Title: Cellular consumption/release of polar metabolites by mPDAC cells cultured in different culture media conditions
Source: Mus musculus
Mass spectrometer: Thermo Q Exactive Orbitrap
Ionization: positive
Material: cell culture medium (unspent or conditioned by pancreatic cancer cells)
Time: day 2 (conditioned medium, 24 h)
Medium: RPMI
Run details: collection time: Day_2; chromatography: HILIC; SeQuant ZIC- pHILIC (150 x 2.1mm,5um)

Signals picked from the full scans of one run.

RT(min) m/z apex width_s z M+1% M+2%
0.16 83.061 1.5e6 72 - - -
0.26 104.071 3.7e6 10 - - -
0.97 104.071 4.4e6 13 - - -
0.97 130.159 1.1e6 55 - - -
1.16 104.071 4.2e6 9 - - -
1.38 104.071 4.1e6 10 - - -
1.40 83.061 1.4e6 9 - - -
1.68 104.071 4.8e6 10 - - -
1.78 72.702 1.3e6 8 - - -
1.80 586.542 1.8e6 20 - - -
1.80 480.317 1.2e6 13 1 35 -
1.80 645.650 1.1e6 16 - - -
1.80 355.369 9.3e5 23 - - -
1.80 515.415 9.1e5 15 - - -
1.80 647.459 7.3e5 16 - - -
1.82 671.657 3.2e6 12 - - -
1.82 675.687 2.3e6 15 - - -
1.82 663.455 2.0e6 13 1 55 -
1.82 814.726 1.4e6 15 - - -
1.82 950.635 1.0e6 13 1 60 44
1.84 654.333 3.1e7 13 1 35 8
1.84 680.480 1.3e7 12 1 47 11
1.84 638.338 7.4e6 14 1 41 10
1.84 673.672 3.2e6 13 - - -
1.84 815.730 2.8e6 16 - - -
1.84 934.642 2.4e6 13 1 62 -
1.84 820.680 2.3e6 16 - - -
1.84 637.305 2.1e6 12 - - -
1.84 647.665 1.8e6 16 - - -
1.84 895.705 1.7e6 20 - - -
1.84 72.703 1.6e6 7 - - -
1.84 677.703 1.6e6 15 - - -
1.84 807.669 1.6e6 15 1 78 -
1.84 782.672 1.6e6 16 - - -
1.84 669.641 1.5e6 13 - - -
1.84 492.325 1.2e6 12 1 34 -
1.84 672.669 9.8e5 12 - - -
1.84 670.654 8.9e5 13 - - -
1.84 812.614 8.7e5 19 - - -
1.86 532.441 1.0e7 15 1 34 -
1.86 779.645 9.2e6 17 - - -
1.86 755.653 5.4e6 21 - - -
1.86 809.684 4.1e6 14 1 49 -
1.86 391.285 3.7e6 13 1 29 -
1.86 794.665 2.4e6 19 - - -
1.86 419.316 1.9e6 13 1 31 -
1.86 810.558 1.9e6 14 - - -
1.86 660.578 1.5e6 13 1 45 -
1.86 854.584 1.2e6 12 1 51 -
1.86 674.684 1.1e6 14 - - -
1.86 760.646 9.6e5 15 1 50 -
1.86 808.586 9.3e5 19 1 52 -
1.86 782.569 8.7e5 16 - - -
1.86 159.537 8.4e5 16 - - -
1.86 836.616 8.3e5 16 - - -
1.86 621.312 8.3e5 12 - - -
1.86 226.181 7.6e5 15 - - -
1.86 91.745 7.5e5 13 - - -
1.86 834.601 7.2e5 14 - - -
1.86 82.514 7.1e5 11 - - -
1.88 826.718 5.0e7 16 1 18 -
1.88 822.687 3.3e7 16 1 62 -
1.88 828.734 2.7e7 16 1 10 25
1.88 800.711 1.9e7 19 - - -
1.88 811.699 7.1e6 14 1 30 -
1.88 785.692 6.9e6 16 1 10 18
1.88 634.453 6.5e6 14 1 38 -
1.88 813.715 6.1e6 15 - - -
1.88 546.402 5.3e6 16 1 35 -
1.88 502.375 4.9e6 16 1 35 -
1.88 783.676 4.6e6 17 1 44 -
1.88 722.505 4.0e6 15 - - -
1.88 795.676 4.0e6 15 - - -
1.88 800.651 3.3e6 23 - - -
1.88 91.633 3.0e6 15 - - -
1.88 778.642 2.6e6 19 - - -
1.88 770.672 2.6e6 17 - - -
1.88 91.857 2.3e6 17 - - -
1.88 810.601 2.3e6 17 - - -
1.88 91.409 1.3e6 15 - - -
1.88 92.080 1.3e6 15 - - -
1.88 482.407 1.1e6 14 - - -
1.88 777.632 1.1e6 16 - - -
1.88 159.533 1.1e6 20 - - -
1.88 91.521 9.4e5 15 - - -
1.88 587.545 9.1e5 15 - - -
1.88 799.645 9.0e5 17 - - -
1.88 88.967 8.8e5 9 - - -
1.88 769.669 8.6e5 22 - - -
1.88 91.855 8.2e5 16 - - -
1.88 648.466 8.1e5 14 - - -
1.88 502.318 6.9e5 11 - - -
1.90 824.702 6.7e7 16 1 24 -
1.90 798.695 2.7e7 17 1 24 -
1.90 742.637 1.8e7 20 1 49 14
1.90 796.680 1.4e7 16 1 62 -
1.90 821.683 1.1e7 16 - - -
1.90 590.427 5.9e6 16 1 37 -
1.90 781.660 5.3e6 17 - - -
1.90 678.479 5.0e6 15 1 40 -
